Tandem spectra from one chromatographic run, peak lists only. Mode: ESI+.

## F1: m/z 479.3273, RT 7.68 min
| m/z | rel. int. |
|---|---|
| 96.096 | 49 |
| 165.094 | 86 |
| 187.039 | 56 |
| 395.258 | 100 |
| 396.269 | 58 |

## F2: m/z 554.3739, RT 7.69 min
| m/z | rel. int. |
|---|---|
| 99.088 | 52 |
| 117.095 | 100 |
| 131.074 | 98 |
| 175.138 | 67 |
| 233.176 | 65 |
| 255.162 | 52 |
| 313.204 | 65 |
| 389.253 | 86 |
| 447.254 | 74 |
| 525.349 | 60 |
| 525.852 | 82 |

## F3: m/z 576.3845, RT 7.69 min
| m/z | rel. int. |
|---|---|
| 87.051 | 59 |
| 117.096 | 100 |
| 149.101 | 51 |
| 157.128 | 48 |
| 175.140 | 48 |

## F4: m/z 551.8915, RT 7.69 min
| m/z | rel. int. |
|---|---|
| 117.098 | 100 |
| 131.077 | 35 |
| 175.099 | 45 |
| 175.137 | 80 |
| 233.182 | 37 |
| 389.219 | 81 |
| 447.253 | 48 |
| 447.305 | 38 |
| 525.358 | 71 |
| 525.848 | 75 |

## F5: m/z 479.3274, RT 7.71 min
| m/z | rel. int. |
|---|---|
| 161.138 | 17 |
| 165.094 | 46 |
| 177.022 | 18 |
| 287.201 | 16 |
| 327.195 | 100 |
| 328.197 | 21 |
| 395.259 | 60 |
| 396.263 | 16 |

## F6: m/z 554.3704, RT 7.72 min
| m/z | rel. int. |
|---|---|
| 115.079 | 38 |
| 117.058 | 33 |
| 117.095 | 50 |
| 157.107 | 49 |
| 175.105 | 34 |
| 175.135 | 75 |
| 313.203 | 55 |
| 331.177 | 33 |
| 389.223 | 42 |
| 525.354 | 100 |
| 525.853 | 32 |
| 545.369 | 34 |

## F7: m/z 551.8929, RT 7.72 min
| m/z | rel. int. |
|---|---|
| 87.048 | 31 |
| 99.085 | 28 |
| 117.099 | 29 |
| 131.072 | 32 |
| 133.089 | 28 |
| 159.121 | 29 |
| 175.138 | 51 |
| 186.131 | 40 |
| 447.258 | 100 |
| 505.296 | 45 |
| 525.358 | 61 |

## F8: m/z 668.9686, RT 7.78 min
| m/z | rel. int. |
|---|---|
| 87.050 | 31 |
| 99.086 | 19 |
| 103.045 | 16 |
| 117.095 | 77 |
| 147.072 | 14 |
| 157.129 | 28 |
| 175.137 | 100 |
| 233.177 | 20 |
| 291.221 | 15 |
| 333.156 | 19 |
| 348.292 | 40 |
| 371.235 | 16 |
| 389.251 | 21 |
| 391.199 | 17 |
| 642.416 | 16 |
| 665.441 | 30 |

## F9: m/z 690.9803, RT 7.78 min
| m/z | rel. int. |
|---|---|
| 103.042 | 24 |
| 108.091 | 45 |
| 117.095 | 63 |
| 175.134 | 77 |
| 186.133 | 37 |
| 233.174 | 25 |
| 291.221 | 31 |
| 348.291 | 30 |
| 389.253 | 31 |
| 435.223 | 31 |
| 667.388 | 30 |
| 672.407 | 22 |
| 687.457 | 100 |
| 687.955 | 34 |
| 689.433 | 59 |

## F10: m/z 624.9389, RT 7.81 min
| m/z | rel. int. |
|---|---|
| 108.090 | 3 |
| 117.095 | 11 |
| 175.139 | 7 |
| 205.110 | 4 |
| 233.177 | 4 |
| 478.001 | 3 |
| 535.309 | 4 |
| 540.005 | 8 |
| 545.401 | 3 |
| 558.021 | 4 |
| 593.349 | 3 |
| 622.029 | 100 |
| 623.035 | 15 |

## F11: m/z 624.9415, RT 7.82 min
| m/z | rel. int. |
|---|---|
| 87.050 | 4 |
| 103.044 | 7 |
| 115.080 | 3 |
| 117.096 | 13 |
| 157.126 | 3 |
| 175.138 | 11 |
| 176.140 | 3 |
| 233.179 | 5 |
| 361.186 | 5 |
| 419.226 | 4 |
| 477.273 | 3 |
| 477.988 | 3 |
| 540.006 | 9 |
| 593.356 | 4 |
| 622.030 | 100 |
| 623.030 | 15 |

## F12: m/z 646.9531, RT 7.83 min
| m/z | rel. int. |
|---|---|
| 87.051 | 43 |
| 99.088 | 33 |
| 103.043 | 46 |
| 117.096 | 95 |
| 133.093 | 37 |
| 157.125 | 54 |
| 163.100 | 35 |
| 165.093 | 48 |
| 175.136 | 91 |
| 233.178 | 51 |
| 389.258 | 43 |
| 405.214 | 48 |
| 463.264 | 35 |
| 471.379 | 100 |
| 521.288 | 43 |
| 621.417 | 39 |
| 643.435 | 52 |
| 645.401 | 39 |

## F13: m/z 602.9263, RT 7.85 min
| m/z | rel. int. |
|---|---|
| 87.051 | 47 |
| 99.087 | 27 |
| 103.044 | 43 |
| 108.093 | 20 |
| 117.096 | 100 |
| 157.125 | 22 |
| 161.084 | 20 |
| 165.095 | 97 |
| 175.136 | 58 |
| 233.177 | 38 |
| 313.204 | 16 |
| 375.203 | 31 |
| 429.286 | 19 |
| 433.244 | 41 |
| 491.286 | 31 |
| 505.333 | 25 |
| 549.323 | 40 |
| 601.351 | 16 |

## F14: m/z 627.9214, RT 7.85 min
| m/z | rel. int. |
|---|---|
| 87.049 | 26 |
| 103.045 | 34 |
| 117.098 | 100 |
| 131.076 | 24 |
| 157.106 | 32 |
| 157.124 | 32 |
| 175.137 | 99 |
| 233.177 | 44 |
| 313.203 | 25 |
| 389.251 | 31 |
| 417.213 | 24 |
| 419.228 | 51 |
| 477.271 | 46 |
| 535.308 | 45 |
| 593.364 | 40 |
| 594.352 | 27 |
| 598.403 | 34 |
| 598.886 | 31 |

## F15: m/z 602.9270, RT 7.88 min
| m/z | rel. int. |
|---|---|
| 103.043 | 42 |
| 117.096 | 100 |
| 157.126 | 20 |
| 161.086 | 52 |
| 165.095 | 29 |
| 175.138 | 45 |
| 186.130 | 27 |
| 313.201 | 31 |
| 317.159 | 28 |
| 376.205 | 25 |
| 389.250 | 22 |
| 433.248 | 55 |
| 491.282 | 35 |
| 549.334 | 22 |
| 576.388 | 46 |
| 576.882 | 24 |
| 600.415 | 23 |

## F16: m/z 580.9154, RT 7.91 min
| m/z | rel. int. |
|---|---|
| 87.051 | 53 |
| 115.082 | 39 |
| 117.061 | 58 |
| 117.095 | 95 |
| 157.124 | 73 |
| 175.100 | 36 |
| 175.138 | 100 |
| 313.198 | 37 |
| 389.213 | 37 |
| 389.251 | 46 |
| 554.379 | 98 |
| 554.871 | 45 |

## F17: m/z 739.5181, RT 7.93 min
| m/z | rel. int. |
|---|---|
| 86.102 | 55 |
| 116.076 | 51 |
| 117.096 | 13 |
| 120.085 | 50 |
| 121.089 | 7 |
| 175.137 | 9 |
| 233.174 | 24 |
| 261.164 | 16 |
| 263.142 | 98 |
| 264.146 | 16 |
| 336.294 | 8 |
| 346.278 | 21 |
| 364.287 | 12 |
| 459.359 | 100 |
| 460.364 | 29 |
| 477.369 | 19 |
| 737.483 | 39 |
| 737.992 | 23 |

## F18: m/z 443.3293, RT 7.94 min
| m/z | rel. int. |
|---|---|
| 95.091 | 4 |
| 109.105 | 6 |
| 121.105 | 6 |
| 133.108 | 5 |
| 135.121 | 4 |
| 147.121 | 6 |
| 149.101 | 18 |
| 151.080 | 100 |
| 151.114 | 5 |
| 152.083 | 8 |
| 161.137 | 4 |
| 163.082 | 6 |
| 165.093 | 8 |
| 175.116 | 5 |
| 177.095 | 5 |
| 191.109 | 26 |
| 205.125 | 13 |
| 247.175 | 4 |

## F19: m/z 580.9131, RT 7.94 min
| m/z | rel. int. |
|---|---|
| 87.049 | 43 |
| 117.056 | 28 |
| 117.096 | 92 |
| 175.140 | 100 |
| 331.176 | 49 |
| 389.214 | 51 |
| 389.252 | 27 |
| 447.262 | 53 |
| 505.309 | 38 |
| 554.370 | 41 |
| 554.869 | 33 |
| 555.366 | 28 |
| 563.345 | 48 |

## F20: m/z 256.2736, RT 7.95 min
| m/z | rel. int. |
|---|---|
| 74.067 | 32 |
| 88.081 | 100 |
| 102.097 | 54 |

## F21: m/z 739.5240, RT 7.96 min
| m/z | rel. int. |
|---|---|
| 86.103 | 32 |
| 115.078 | 8 |
| 116.075 | 31 |
| 117.096 | 24 |
| 120.086 | 25 |
| 157.107 | 8 |
| 157.128 | 12 |
| 175.135 | 17 |
| 233.172 | 13 |
| 261.168 | 9 |
| 263.141 | 31 |
| 264.143 | 9 |
| 346.275 | 13 |
| 459.361 | 45 |
| 460.362 | 13 |
| 736.454 | 9 |
| 737.483 | 100 |
| 737.989 | 96 |

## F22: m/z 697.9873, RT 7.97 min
| m/z | rel. int. |
|---|---|
| 81.036 | 20 |
| 87.050 | 20 |
| 89.064 | 12 |
| 99.084 | 18 |
| 103.043 | 14 |
| 108.092 | 15 |
| 117.096 | 72 |
| 157.129 | 14 |
| 175.137 | 100 |
| 186.126 | 21 |
| 333.158 | 16 |
| 389.255 | 19 |
| 449.245 | 11 |
| 565.321 | 20 |
| 623.369 | 17 |
| 671.449 | 12 |
| 681.409 | 11 |
| 694.476 | 17 |

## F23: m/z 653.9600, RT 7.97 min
| m/z | rel. int. |
|---|---|
| 103.043 | 33 |
| 103.080 | 21 |
| 108.093 | 22 |
| 115.080 | 34 |
| 117.095 | 100 |
| 131.074 | 43 |
| 137.111 | 26 |
| 175.137 | 66 |
| 233.173 | 26 |
| 477.273 | 22 |
| 620.413 | 33 |

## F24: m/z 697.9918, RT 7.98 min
| m/z | rel. int. |
|---|---|
| 87.050 | 31 |
| 99.086 | 30 |
| 103.043 | 39 |
| 115.082 | 45 |
| 117.095 | 82 |
| 158.079 | 20 |
| 175.136 | 100 |
| 186.129 | 19 |
| 233.178 | 43 |
| 235.119 | 23 |
| 313.202 | 27 |
| 389.252 | 24 |
| 429.287 | 17 |
| 449.239 | 19 |
| 565.319 | 17 |
| 623.367 | 17 |
| 681.406 | 20 |
| 694.468 | 27 |

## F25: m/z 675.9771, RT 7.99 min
| m/z | rel. int. |
|---|---|
| 97.069 | 15 |
| 99.086 | 30 |
| 103.043 | 22 |
| 108.091 | 33 |
| 117.096 | 82 |
| 131.075 | 34 |
| 133.091 | 17 |
| 175.138 | 100 |
| 176.141 | 20 |
| 233.178 | 48 |
| 347.172 | 25 |
| 405.213 | 32 |
| 447.298 | 22 |
| 463.260 | 21 |
| 487.328 | 17 |
| 579.339 | 24 |
| 637.367 | 17 |
| 672.447 | 21 |

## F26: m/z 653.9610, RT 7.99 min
| m/z | rel. int. |
|---|---|
| 79.071 | 22 |
| 99.083 | 18 |
| 103.046 | 30 |
| 108.089 | 18 |
| 115.080 | 29 |
| 117.096 | 100 |
| 131.075 | 16 |
| 175.137 | 90 |
| 186.129 | 30 |
| 215.152 | 18 |
| 233.175 | 45 |
| 313.209 | 17 |
| 419.226 | 21 |
| 478.276 | 15 |
| 593.352 | 20 |
| 627.430 | 23 |
| 627.935 | 19 |
| 651.394 | 34 |

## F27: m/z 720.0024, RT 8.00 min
| m/z | rel. int. |
|---|---|
| 103.044 | 17 |
| 115.082 | 29 |
| 117.097 | 82 |
| 133.088 | 21 |
| 157.109 | 21 |
| 175.136 | 53 |
| 233.174 | 18 |
| 238.141 | 15 |
| 306.284 | 30 |
| 308.298 | 39 |
| 309.300 | 15 |
| 435.228 | 14 |
| 609.334 | 15 |
| 715.971 | 24 |
| 716.476 | 100 |
| 716.973 | 52 |
| 717.478 | 29 |

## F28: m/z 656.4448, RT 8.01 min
| m/z | rel. int. |
|---|---|
| 81.036 | 23 |
| 87.049 | 31 |
| 99.086 | 31 |
| 103.044 | 56 |
| 108.091 | 53 |
| 115.081 | 46 |
| 117.095 | 100 |
| 175.137 | 81 |
| 186.131 | 27 |
| 233.181 | 25 |
| 313.200 | 42 |
| 389.249 | 28 |
| 419.233 | 26 |
| 447.296 | 35 |
| 535.310 | 32 |
| 593.352 | 28 |
| 627.914 | 32 |
| 651.390 | 41 |

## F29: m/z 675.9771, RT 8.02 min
| m/z | rel. int. |
|---|---|
| 81.038 | 23 |
| 89.066 | 23 |
| 99.085 | 23 |
| 103.044 | 36 |
| 115.078 | 20 |
| 117.096 | 100 |
| 157.109 | 22 |
| 175.137 | 100 |
| 186.127 | 21 |
| 233.180 | 46 |
| 313.199 | 27 |
| 389.255 | 24 |
| 405.206 | 33 |
| 463.253 | 31 |
| 521.290 | 21 |
| 579.335 | 21 |
| 637.381 | 21 |
| 672.456 | 22 |

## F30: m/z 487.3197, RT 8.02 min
| m/z | rel. int. |
|---|---|
| 109.105 | 6 |
| 121.109 | 7 |
| 123.125 | 7 |
| 133.107 | 11 |
| 147.122 | 7 |
| 149.138 | 9 |
| 151.081 | 8 |
| 181.090 | 8 |
| 191.077 | 7 |
| 195.106 | 6 |
| 197.085 | 100 |
| 198.091 | 13 |
| 219.103 | 8 |
| 221.122 | 7 |
| 223.101 | 7 |
| 231.101 | 9 |
| 235.099 | 10 |
| 237.119 | 12 |

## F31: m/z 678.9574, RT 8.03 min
| m/z | rel. int. |
|---|---|
| 89.064 | 15 |
| 103.043 | 47 |
| 115.078 | 35 |
| 117.094 | 100 |
| 157.106 | 21 |
| 157.124 | 19 |
| 175.137 | 51 |
| 186.127 | 34 |
| 233.178 | 29 |
| 289.126 | 14 |
| 347.179 | 16 |
| 405.212 | 33 |
| 447.300 | 25 |
| 463.255 | 33 |
| 505.342 | 20 |
| 579.334 | 37 |
| 637.383 | 26 |
| 649.431 | 22 |

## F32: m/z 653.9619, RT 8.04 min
| m/z | rel. int. |
|---|---|
| 87.049 | 14 |
| 99.085 | 26 |
| 108.090 | 15 |
| 117.097 | 100 |
| 147.070 | 16 |
| 157.109 | 36 |
| 175.137 | 57 |
| 186.128 | 22 |
| 205.109 | 14 |
| 233.176 | 15 |
| 361.182 | 17 |
| 389.254 | 14 |
| 419.230 | 24 |
| 535.314 | 16 |
| 593.340 | 20 |
| 627.415 | 15 |
| 650.431 | 16 |
| 651.395 | 47 |

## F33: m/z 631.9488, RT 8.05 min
| m/z | rel. int. |
|---|---|
| 87.049 | 24 |
| 99.084 | 32 |
| 103.044 | 66 |
| 108.092 | 22 |
| 117.096 | 100 |
| 157.109 | 34 |
| 157.125 | 59 |
| 161.085 | 25 |
| 175.137 | 98 |
| 233.176 | 39 |
| 313.202 | 26 |
| 371.239 | 33 |
| 375.202 | 48 |
| 433.252 | 38 |
| 447.296 | 22 |
| 491.285 | 33 |
| 605.411 | 32 |
| 607.368 | 26 |

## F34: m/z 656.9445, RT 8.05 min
| m/z | rel. int. |
|---|---|
| 59.056 | 22 |
| 103.046 | 22 |
| 115.080 | 30 |
| 117.095 | 100 |
| 131.077 | 29 |
| 157.110 | 36 |
| 175.138 | 72 |
| 186.127 | 22 |
| 233.176 | 33 |
| 303.147 | 21 |
| 361.189 | 29 |
| 389.253 | 61 |
| 419.225 | 36 |
| 477.266 | 70 |
| 535.306 | 35 |
| 593.353 | 51 |
| 627.421 | 26 |
| 651.392 | 58 |

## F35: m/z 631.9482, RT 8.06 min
| m/z | rel. int. |
|---|---|
| 99.088 | 26 |
| 103.043 | 30 |
| 108.091 | 38 |
| 115.081 | 24 |
| 117.096 | 100 |
| 133.089 | 23 |
| 157.127 | 47 |
| 175.137 | 46 |
| 186.129 | 20 |
| 233.177 | 32 |
| 255.160 | 20 |
| 313.198 | 30 |
| 331.215 | 23 |
| 433.240 | 43 |
| 491.279 | 30 |
| 605.403 | 24 |
| 607.363 | 36 |
| 628.428 | 20 |

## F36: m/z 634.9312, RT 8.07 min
| m/z | rel. int. |
|---|---|
| 79.072 | 34 |
| 87.050 | 24 |
| 99.087 | 21 |
| 103.043 | 63 |
| 108.092 | 26 |
| 117.095 | 100 |
| 157.108 | 45 |
| 157.128 | 32 |
| 175.138 | 83 |
| 233.179 | 32 |
| 375.203 | 53 |
| 389.251 | 55 |
| 433.239 | 21 |
| 447.296 | 26 |
| 491.280 | 51 |
| 549.326 | 36 |
| 605.404 | 24 |
| 607.374 | 31 |

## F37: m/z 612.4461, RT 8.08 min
| m/z | rel. int. |
|---|---|
| 87.051 | 99 |
| 108.091 | 56 |
| 117.098 | 78 |
| 233.177 | 59 |
| 279.238 | 59 |
| 447.293 | 83 |
| 609.337 | 100 |
| 610.353 | 58 |

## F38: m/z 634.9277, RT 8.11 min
| m/z | rel. int. |
|---|---|
| 117.098 | 100 |
| 131.074 | 63 |
| 175.136 | 66 |
| 233.184 | 51 |
| 375.200 | 58 |
| 433.250 | 79 |
| 549.318 | 72 |
| 579.366 | 49 |
| 607.373 | 66 |
| 633.415 | 82 |

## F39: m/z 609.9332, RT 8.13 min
| m/z | rel. int. |
|---|---|
| 99.087 | 40 |
| 108.092 | 33 |
| 117.096 | 87 |
| 157.108 | 38 |
| 157.126 | 34 |
| 175.100 | 33 |
| 175.136 | 88 |
| 233.180 | 65 |
| 279.239 | 56 |
| 313.203 | 41 |
| 331.177 | 77 |
| 389.217 | 41 |
| 447.259 | 53 |
| 479.337 | 33 |
| 505.306 | 100 |
| 563.334 | 46 |
| 583.897 | 40 |
| 607.415 | 32 |

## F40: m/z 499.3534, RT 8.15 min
| m/z | rel. int. |
|---|---|
| 481.331 | 18 |
| 497.257 | 22 |
| 497.359 | 100 |

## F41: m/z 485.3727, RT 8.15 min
| m/z | rel. int. |
|---|---|
| 197.088 | 6 |
| 321.280 | 100 |
| 322.285 | 21 |
| 482.318 | 6 |
| 482.372 | 12 |
| 483.283 | 6 |
| 483.381 | 69 |

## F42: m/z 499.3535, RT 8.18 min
| m/z | rel. int. |
|---|---|
| 479.346 | 14 |
| 481.335 | 29 |
| 497.256 | 14 |
| 497.321 | 55 |
| 497.360 | 100 |

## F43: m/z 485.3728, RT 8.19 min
| m/z | rel. int. |
|---|---|
| 321.280 | 5 |
| 399.326 | 4 |
| 482.375 | 4 |
| 483.382 | 100 |

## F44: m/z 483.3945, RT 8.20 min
| m/z | rel. int. |
|---|---|
| 321.279 | 9 |
| 331.266 | 7 |
| 453.379 | 5 |
| 465.369 | 6 |
| 480.316 | 7 |
| 480.359 | 10 |
| 481.259 | 28 |
| 481.366 | 100 |

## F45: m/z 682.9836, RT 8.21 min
| m/z | rel. int. |
|---|---|
| 87.049 | 24 |
| 99.087 | 26 |
| 103.044 | 64 |
| 108.089 | 16 |
| 115.081 | 27 |
| 117.096 | 100 |
| 147.069 | 16 |
| 157.123 | 30 |
| 175.137 | 73 |
| 233.178 | 42 |
| 313.202 | 23 |
| 349.261 | 18 |
| 361.183 | 17 |
| 389.256 | 24 |
| 419.227 | 19 |
| 477.272 | 29 |
| 535.309 | 39 |
| 651.396 | 27 |

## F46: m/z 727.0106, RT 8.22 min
| m/z | rel. int. |
|---|---|
| 99.087 | 28 |
| 103.044 | 23 |
| 108.089 | 22 |
| 115.082 | 32 |
| 117.097 | 100 |
| 131.074 | 18 |
| 133.091 | 20 |
| 157.126 | 14 |
| 175.136 | 68 |
| 215.148 | 15 |
| 233.176 | 26 |
| 447.287 | 22 |
| 507.277 | 15 |
| 623.359 | 21 |
| 681.406 | 25 |
| 723.485 | 56 |
| 723.989 | 23 |
| 724.499 | 17 |

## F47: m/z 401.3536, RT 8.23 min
| m/z | rel. int. |
|---|---|
| 95.093 | 13 |
| 97.070 | 53 |
| 98.073 | 10 |
| 109.069 | 100 |
| 109.107 | 11 |
| 123.085 | 20 |
| 123.122 | 9 |
| 135.120 | 14 |
| 147.120 | 14 |
| 159.123 | 10 |
| 163.153 | 10 |
| 177.132 | 9 |
| 201.168 | 9 |
| 213.166 | 10 |
| 271.211 | 10 |
| 299.240 | 22 |
| 365.323 | 13 |
| 383.334 | 24 |

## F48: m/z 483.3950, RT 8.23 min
| m/z | rel. int. |
|---|---|
| 187.042 | 11 |
| 190.096 | 6 |
| 321.277 | 12 |
| 395.296 | 6 |
| 453.370 | 17 |
| 454.375 | 11 |
| 480.344 | 13 |
| 481.366 | 100 |

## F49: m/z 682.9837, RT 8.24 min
| m/z | rel. int. |
|---|---|
| 87.050 | 26 |
| 99.086 | 16 |
| 103.042 | 28 |
| 108.091 | 19 |
| 117.096 | 100 |
| 147.068 | 13 |
| 157.127 | 28 |
| 175.135 | 41 |
| 186.129 | 24 |
| 205.113 | 15 |
| 233.179 | 28 |
| 389.252 | 18 |
| 419.228 | 25 |
| 447.289 | 19 |
| 477.266 | 16 |
| 535.313 | 36 |
| 651.400 | 14 |
| 679.462 | 22 |

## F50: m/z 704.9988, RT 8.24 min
| m/z | rel. int. |
|---|---|
| 87.050 | 25 |
| 99.085 | 22 |
| 103.044 | 60 |
| 117.097 | 91 |
| 157.125 | 47 |
| 163.102 | 29 |
| 175.136 | 84 |
| 184.078 | 26 |
| 186.130 | 30 |
| 233.180 | 37 |
| 313.202 | 28 |
| 331.209 | 23 |
| 389.250 | 25 |
| 521.297 | 35 |
| 637.373 | 36 |
| 695.428 | 30 |
| 701.473 | 100 |
| 701.967 | 58 |

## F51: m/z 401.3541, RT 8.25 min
| m/z | rel. int. |
|---|---|
| 81.075 | 7 |
| 97.070 | 60 |
| 107.091 | 7 |
| 109.070 | 100 |
| 109.106 | 9 |
| 110.073 | 7 |
| 121.106 | 9 |
| 123.086 | 18 |
| 133.105 | 6 |
| 135.121 | 9 |
| 147.121 | 8 |
| 149.137 | 7 |
| 159.121 | 7 |
| 161.136 | 6 |
| 177.132 | 7 |
| 271.210 | 6 |
| 299.240 | 15 |
| 383.333 | 24 |

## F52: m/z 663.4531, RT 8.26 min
| m/z | rel. int. |
|---|---|
| 103.043 | 42 |
| 115.079 | 45 |
| 117.095 | 81 |
| 157.109 | 47 |
| 175.138 | 100 |
| 233.175 | 46 |
| 313.201 | 45 |
| 331.211 | 32 |
| 375.200 | 37 |
| 389.253 | 61 |
| 433.240 | 62 |
| 447.295 | 42 |
| 491.282 | 38 |
| 549.326 | 60 |
| 607.371 | 61 |
| 608.382 | 27 |
| 634.425 | 26 |
| 661.340 | 29 |

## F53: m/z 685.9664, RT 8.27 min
| m/z | rel. int. |
|---|---|
| 103.043 | 32 |
| 115.080 | 40 |
| 117.095 | 100 |
| 131.076 | 40 |
| 166.135 | 21 |
| 175.135 | 49 |
| 177.114 | 24 |
| 205.109 | 29 |
| 255.160 | 18 |
| 313.204 | 27 |
| 361.186 | 19 |
| 389.257 | 32 |
| 447.297 | 21 |
| 477.266 | 32 |
| 535.307 | 34 |
| 593.352 | 53 |
| 652.395 | 22 |
| 656.940 | 27 |

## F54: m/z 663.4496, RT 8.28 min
| m/z | rel. int. |
|---|---|
| 87.050 | 31 |
| 99.084 | 49 |
| 103.046 | 26 |
| 115.082 | 18 |
| 117.094 | 100 |
| 157.124 | 27 |
| 175.134 | 45 |
| 233.181 | 27 |
| 313.203 | 21 |
| 375.204 | 57 |
| 389.253 | 40 |
| 433.242 | 44 |
| 447.299 | 28 |
| 491.282 | 56 |
| 549.328 | 24 |
| 607.371 | 54 |
| 634.430 | 20 |
| 635.432 | 22 |

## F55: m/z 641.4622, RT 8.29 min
| m/z | rel. int. |
|---|---|
| 87.050 | 21 |
| 99.086 | 26 |
| 108.091 | 50 |
| 117.096 | 100 |
| 118.101 | 23 |
| 157.128 | 30 |
| 175.137 | 47 |
| 233.181 | 40 |
| 332.096 | 21 |
| 389.253 | 35 |
| 447.263 | 29 |
| 505.298 | 45 |
| 563.346 | 34 |
| 581.723 | 26 |
| 582.063 | 31 |
| 612.410 | 32 |
| 612.921 | 39 |

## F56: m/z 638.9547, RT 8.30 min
| m/z | rel. int. |
|---|---|
| 115.078 | 18 |
| 117.096 | 100 |
| 137.113 | 17 |
| 157.127 | 53 |
| 175.138 | 56 |
| 233.178 | 26 |
| 389.252 | 29 |
| 447.268 | 19 |
| 505.297 | 20 |
| 505.344 | 17 |
| 563.346 | 25 |
| 581.241 | 21 |
| 612.925 | 22 |
| 621.398 | 24 |

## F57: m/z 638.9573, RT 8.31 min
| m/z | rel. int. |
|---|---|
| 87.050 | 33 |
| 108.093 | 28 |
| 115.079 | 33 |
| 117.058 | 41 |
| 117.096 | 100 |
| 157.126 | 55 |
| 175.136 | 71 |
| 233.178 | 38 |
| 332.096 | 33 |
| 389.247 | 77 |
| 447.258 | 26 |
| 447.302 | 27 |
| 505.290 | 35 |
| 581.249 | 71 |
| 581.383 | 51 |
| 612.420 | 74 |
| 621.379 | 29 |
| 636.077 | 33 |

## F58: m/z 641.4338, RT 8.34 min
| m/z | rel. int. |
|---|---|
| 117.060 | 35 |
| 117.096 | 100 |
| 133.092 | 27 |
| 157.108 | 29 |
| 175.137 | 80 |
| 233.180 | 24 |
| 331.204 | 29 |
| 371.246 | 27 |
| 389.252 | 51 |
| 447.262 | 61 |
| 505.303 | 30 |
| 563.336 | 55 |
| 582.248 | 31 |
| 612.413 | 51 |
| 612.916 | 27 |
| 613.420 | 27 |
| 621.387 | 43 |
| 638.305 | 26 |

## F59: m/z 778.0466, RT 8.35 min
| m/z | rel. int. |
|---|---|
| 87.051 | 26 |
| 99.085 | 32 |
| 103.044 | 19 |
| 108.091 | 28 |
| 115.081 | 29 |
| 117.097 | 100 |
| 133.090 | 19 |
| 157.106 | 18 |
| 157.128 | 18 |
| 175.137 | 76 |
| 186.127 | 23 |
| 233.180 | 49 |
| 313.201 | 22 |
| 505.343 | 20 |
| 551.303 | 21 |
| 609.352 | 18 |
| 774.519 | 28 |
| 775.029 | 29 |

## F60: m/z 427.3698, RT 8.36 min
| m/z | rel. int. |
|---|---|
| 83.093 | 6 |
| 95.091 | 7 |
| 121.104 | 3 |
| 137.098 | 7 |
| 149.102 | 16 |
| 159.121 | 4 |
| 163.115 | 11 |
| 165.095 | 100 |
| 166.099 | 11 |
| 175.117 | 5 |
| 177.094 | 13 |
| 189.097 | 5 |
| 189.129 | 4 |
| 191.113 | 8 |
| 203.110 | 7 |
| 205.127 | 19 |
| 206.129 | 4 |
| 217.126 | 4 |

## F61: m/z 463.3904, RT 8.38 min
| m/z | rel. int. |
|---|---|
| 149.102 | 13 |
| 163.117 | 9 |
| 165.096 | 100 |
| 166.098 | 11 |
| 175.115 | 7 |
| 177.094 | 12 |
| 187.118 | 4 |
| 189.097 | 4 |
| 191.111 | 13 |
| 201.131 | 4 |
| 203.111 | 11 |
| 203.147 | 6 |
| 205.126 | 21 |
| 217.126 | 4 |
| 219.143 | 5 |
| 231.143 | 10 |
| 427.358 | 19 |
| 428.361 | 6 |

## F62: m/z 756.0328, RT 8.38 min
| m/z | rel. int. |
|---|---|
| 99.087 | 28 |
| 103.044 | 31 |
| 115.079 | 34 |
| 117.096 | 100 |
| 157.110 | 25 |
| 158.077 | 29 |
| 175.137 | 84 |
| 215.154 | 24 |
| 233.178 | 50 |
| 313.201 | 25 |
| 389.254 | 31 |
| 391.195 | 23 |
| 447.295 | 24 |
| 449.241 | 28 |
| 507.280 | 24 |
| 623.364 | 40 |
| 681.401 | 22 |
| 752.515 | 37 |

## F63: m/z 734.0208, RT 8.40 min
| m/z | rel. int. |
|---|---|
| 87.050 | 28 |
| 99.086 | 21 |
| 108.091 | 26 |
| 115.081 | 35 |
| 117.096 | 100 |
| 133.089 | 19 |
| 157.127 | 39 |
| 175.137 | 60 |
| 186.126 | 16 |
| 215.151 | 18 |
| 233.179 | 59 |
| 389.253 | 30 |
| 405.212 | 22 |
| 447.294 | 29 |
| 463.255 | 22 |
| 521.304 | 17 |
| 579.337 | 16 |
| 695.417 | 20 |

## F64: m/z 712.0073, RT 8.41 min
| m/z | rel. int. |
|---|---|
| 87.049 | 23 |
| 99.086 | 19 |
| 103.045 | 21 |
| 115.080 | 34 |
| 117.096 | 100 |
| 147.069 | 22 |
| 157.127 | 28 |
| 175.138 | 68 |
| 186.126 | 17 |
| 205.113 | 30 |
| 233.178 | 30 |
| 389.252 | 22 |
| 447.290 | 19 |
| 477.271 | 34 |
| 535.310 | 20 |
| 593.356 | 18 |
| 651.401 | 32 |
| 709.441 | 23 |

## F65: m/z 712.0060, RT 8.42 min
| m/z | rel. int. |
|---|---|
| 81.037 | 25 |
| 99.086 | 32 |
| 103.045 | 38 |
| 117.095 | 100 |
| 137.112 | 23 |
| 157.127 | 39 |
| 175.138 | 76 |
| 186.130 | 35 |
| 233.178 | 55 |
| 291.220 | 31 |
| 313.200 | 29 |
| 361.182 | 27 |
| 389.257 | 34 |
| 447.289 | 35 |
| 535.314 | 32 |
| 593.351 | 23 |
| 651.396 | 30 |
| 709.441 | 54 |

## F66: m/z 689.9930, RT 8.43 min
| m/z | rel. int. |
|---|---|
| 99.086 | 48 |
| 103.045 | 63 |
| 108.091 | 32 |
| 115.081 | 53 |
| 117.096 | 95 |
| 157.129 | 50 |
| 161.084 | 41 |
| 175.138 | 100 |
| 186.129 | 63 |
| 233.179 | 46 |
| 375.203 | 36 |
| 389.253 | 42 |
| 433.245 | 57 |
| 447.292 | 42 |
| 505.335 | 31 |
| 549.325 | 65 |
| 607.374 | 32 |
| 665.412 | 32 |

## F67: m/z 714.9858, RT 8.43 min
| m/z | rel. int. |
|---|---|
| 87.050 | 25 |
| 99.087 | 29 |
| 103.044 | 24 |
| 117.096 | 100 |
| 157.107 | 32 |
| 157.125 | 26 |
| 175.137 | 90 |
| 233.178 | 39 |
| 361.187 | 30 |
| 389.258 | 38 |
| 419.231 | 28 |
| 447.294 | 29 |
| 477.270 | 36 |
| 535.311 | 28 |
| 563.388 | 24 |
| 593.347 | 36 |
| 651.392 | 52 |
| 709.433 | 51 |

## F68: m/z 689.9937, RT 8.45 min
| m/z | rel. int. |
|---|---|
| 81.037 | 29 |
| 87.049 | 31 |
| 99.085 | 30 |
| 103.044 | 37 |
| 108.091 | 32 |
| 117.095 | 100 |
| 157.125 | 41 |
| 175.136 | 70 |
| 186.126 | 33 |
| 233.180 | 46 |
| 375.202 | 25 |
| 389.251 | 28 |
| 433.244 | 36 |
| 447.297 | 31 |
| 491.282 | 27 |
| 549.328 | 32 |
| 607.366 | 28 |
| 665.414 | 34 |

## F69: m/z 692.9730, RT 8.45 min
| m/z | rel. int. |
|---|---|
| 99.084 | 30 |
| 103.044 | 48 |
| 117.095 | 100 |
| 157.128 | 32 |
| 175.137 | 85 |
| 233.177 | 25 |
| 313.203 | 26 |
| 331.211 | 27 |
| 375.204 | 29 |
| 389.253 | 40 |
| 433.244 | 51 |
| 434.250 | 22 |
| 447.290 | 24 |
| 491.288 | 49 |
| 505.333 | 23 |
| 549.322 | 33 |
| 607.366 | 51 |
| 665.414 | 32 |

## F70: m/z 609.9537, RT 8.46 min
| m/z | rel. int. |
|---|---|
| 115.079 | 16 |
| 117.096 | 83 |
| 131.076 | 24 |
| 133.090 | 22 |
| 157.126 | 17 |
| 175.139 | 55 |
| 179.185 | 14 |
| 186.128 | 14 |
| 189.167 | 25 |
| 233.178 | 26 |
| 331.209 | 22 |
| 369.354 | 100 |
| 370.357 | 24 |
| 389.252 | 50 |
| 429.279 | 15 |
| 447.302 | 44 |
| 505.336 | 36 |
| 563.378 | 29 |

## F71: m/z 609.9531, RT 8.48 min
| m/z | rel. int. |
|---|---|
| 109.106 | 10 |
| 117.095 | 11 |
| 123.122 | 11 |
| 135.121 | 17 |
| 149.137 | 13 |
| 163.153 | 12 |
| 175.143 | 9 |
| 189.168 | 9 |
| 191.181 | 8 |
| 203.183 | 14 |
| 205.200 | 12 |
| 243.217 | 12 |
| 257.229 | 8 |
| 259.245 | 10 |
| 285.260 | 15 |
| 369.356 | 100 |
| 370.357 | 28 |
| 447.301 | 8 |

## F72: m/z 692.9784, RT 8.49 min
| m/z | rel. int. |
|---|---|
| 89.063 | 25 |
| 99.086 | 37 |
| 103.042 | 27 |
| 115.078 | 29 |
| 117.096 | 84 |
| 131.074 | 42 |
| 133.090 | 36 |
| 157.128 | 74 |
| 175.137 | 100 |
| 233.176 | 49 |
| 371.241 | 26 |
| 447.295 | 35 |
| 463.284 | 25 |
| 491.284 | 25 |
| 549.326 | 26 |
| 607.371 | 36 |
| 663.449 | 24 |
| 691.464 | 35 |

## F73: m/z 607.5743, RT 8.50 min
| m/z | rel. int. |
|---|---|
| 109.106 | 13 |
| 121.107 | 12 |
| 123.120 | 8 |
| 135.123 | 9 |
| 149.136 | 17 |
| 163.153 | 14 |
| 175.152 | 14 |
| 179.183 | 12 |
| 189.166 | 14 |
| 191.182 | 9 |
| 203.184 | 15 |
| 205.200 | 19 |
| 243.212 | 15 |
| 245.233 | 9 |
| 257.230 | 12 |
| 285.260 | 10 |
| 369.354 | 100 |
| 370.358 | 28 |

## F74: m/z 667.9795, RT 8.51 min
| m/z | rel. int. |
|---|---|
| 99.087 | 40 |
| 115.080 | 33 |
| 117.059 | 28 |
| 117.095 | 100 |
| 133.091 | 27 |
| 157.126 | 30 |
| 175.136 | 79 |
| 186.124 | 34 |
| 233.176 | 44 |
| 389.212 | 26 |
| 447.257 | 29 |
| 505.296 | 33 |
| 563.339 | 36 |
| 621.387 | 26 |
| 641.432 | 55 |
| 664.756 | 42 |
| 665.094 | 49 |
| 665.444 | 28 |

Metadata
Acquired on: impact
Sample: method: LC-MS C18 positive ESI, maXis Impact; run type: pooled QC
